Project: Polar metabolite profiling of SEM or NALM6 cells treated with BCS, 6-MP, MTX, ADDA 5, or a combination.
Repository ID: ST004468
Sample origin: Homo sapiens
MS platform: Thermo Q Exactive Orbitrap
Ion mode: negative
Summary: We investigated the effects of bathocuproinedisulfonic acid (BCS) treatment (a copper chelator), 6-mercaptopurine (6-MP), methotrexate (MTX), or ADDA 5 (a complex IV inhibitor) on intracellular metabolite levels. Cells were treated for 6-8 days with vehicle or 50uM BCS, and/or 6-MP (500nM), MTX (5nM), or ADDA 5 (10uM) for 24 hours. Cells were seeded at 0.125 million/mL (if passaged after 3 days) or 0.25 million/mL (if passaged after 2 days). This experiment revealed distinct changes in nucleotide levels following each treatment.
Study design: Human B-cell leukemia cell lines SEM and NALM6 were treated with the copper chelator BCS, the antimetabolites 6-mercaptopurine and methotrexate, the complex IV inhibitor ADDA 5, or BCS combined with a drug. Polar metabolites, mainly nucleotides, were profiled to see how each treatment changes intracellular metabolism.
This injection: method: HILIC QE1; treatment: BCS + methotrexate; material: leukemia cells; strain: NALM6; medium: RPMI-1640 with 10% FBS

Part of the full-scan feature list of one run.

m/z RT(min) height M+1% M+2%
335.017 7.92 2.2e6 20 -
349.059 7.92 2.1e6 - -
175.037 7.92 2.0e6 - -
383.986 7.92 1.8e6 - -
317.033 7.92 1.8e6 - -
393.049 7.92 1.7e6 13 -
249.062 7.92 1.7e6 - -
175.009 7.92 1.6e6 - -
371.020 7.92 1.6e6 - -
343.042 7.92 1.5e6 - -
138.986 7.92 1.4e6 - -
126.020 7.92 1.3e6 - -
131.046 7.92 1.2e6 - -
277.057 7.92 1.1e6 17 -
152.989 7.92 1.1e6 - -
301.044 7.92 1.1e6 - -
339.058 7.92 1.0e6 - -
350.976 7.92 1.0e6 - -
136.040 7.92 1.0e6 - -
271.005 7.92 1.0e6 - -
110.991 7.92 9.6e5 - -
255.233 7.92 9.3e5 - -
229.977 7.92 9.1e5 - -
291.073 7.92 8.6e5 - -
292.068 7.92 8.3e5 - -
389.034 7.92 7.8e5 - -
349.042 7.92 7.5e5 - -
249.025 7.92 7.5e5 - -
305.052 7.92 7.0e5 - -
361.023 7.92 6.7e5 - -
168.984 7.92 6.4e5 - -
337.090 7.92 6.2e5 - -
334.077 7.92 6.2e5 - -
283.987 7.92 6.1e5 - -
272.089 7.92 5.8e5 - -
260.993 7.92 5.8e5 - -
302.036 7.92 5.6e5 - -
477.070 7.92 5.3e5 - -
293.052 7.92 4.8e5 - -
303.036 7.92 4.8e5 - -
383.048 7.92 4.8e5 - -
421.063 7.92 4.4e5 - -
382.063 7.92 4.3e5 - -
362.042 7.92 4.3e5 - -
226.997 7.97 1.2e6 - -
249.023 7.97 7.5e5 - -
364.053 7.97 7.3e5 - -
379.052 7.97 6.6e5 - -
382.965 8.05 2.6e6 19 -
322.022 8.05 2.2e6 - -
375.003 8.05 2.0e6 - -
234.992 8.05 2.0e6 - -
229.977 8.05 1.6e6 - -
365.037 8.05 1.6e6 - -
406.009 8.05 1.5e6 - -
456.025 8.05 1.1e6 30 -
233.030 8.05 1.0e6 - -
339.057 8.05 7.7e5 - -
293.052 8.05 7.1e5 - -
229.987 8.05 6.1e5 - -
261.062 8.05 5.9e5 - -
235.046 8.05 5.6e5 - -
245.972 8.05 5.4e5 - -
387.039 8.05 5.3e5 - -
533.061 8.05 5.1e5 - -
347.026 8.05 4.8e5 - -
332.076 8.05 4.7e5 - -
304.464 8.05 4.7e5 - -
287.041 8.05 4.6e5 - -
437.021 8.05 4.6e5 - -
403.969 8.05 4.4e5 - -
405.069 8.05 4.4e5 - -
291.073 8.05 4.4e5 - -
390.037 8.05 4.3e5 - -
456.087 8.05 4.2e5 - -
173.010 8.08 6.6e6 - -
211.002 8.08 2.5e6 - -
199.982 8.08 1.6e6 - -
85.004 8.08 1.4e6 - -
475.068 8.08 6.3e5 - -
283.265 8.08 6.0e5 - -
351.075 8.08 5.8e5 - -
355.989 8.08 4.8e5 - -
353.993 8.10 3.7e6 - -
253.003 8.10 3.4e6 - -
192.023 8.10 2.5e6 - -
368.056 8.10 2.2e6 34 -
231.062 8.10 1.4e6 - -
320.063 8.10 1.3e6 - -
259.985 8.10 1.1e6 - -
249.062 8.10 1.0e6 - -
276.988 8.10 1.0e6 - -
397.964 8.10 7.4e5 - -
308.982 8.10 7.1e5 - -
363.038 8.10 6.5e5 - -
226.996 8.10 5.7e5 - -
265.021 8.10 5.5e5 - -
350.049 8.10 5.1e5 - -
419.011 8.10 4.5e5 - -
375.015 8.10 4.3e5 - -
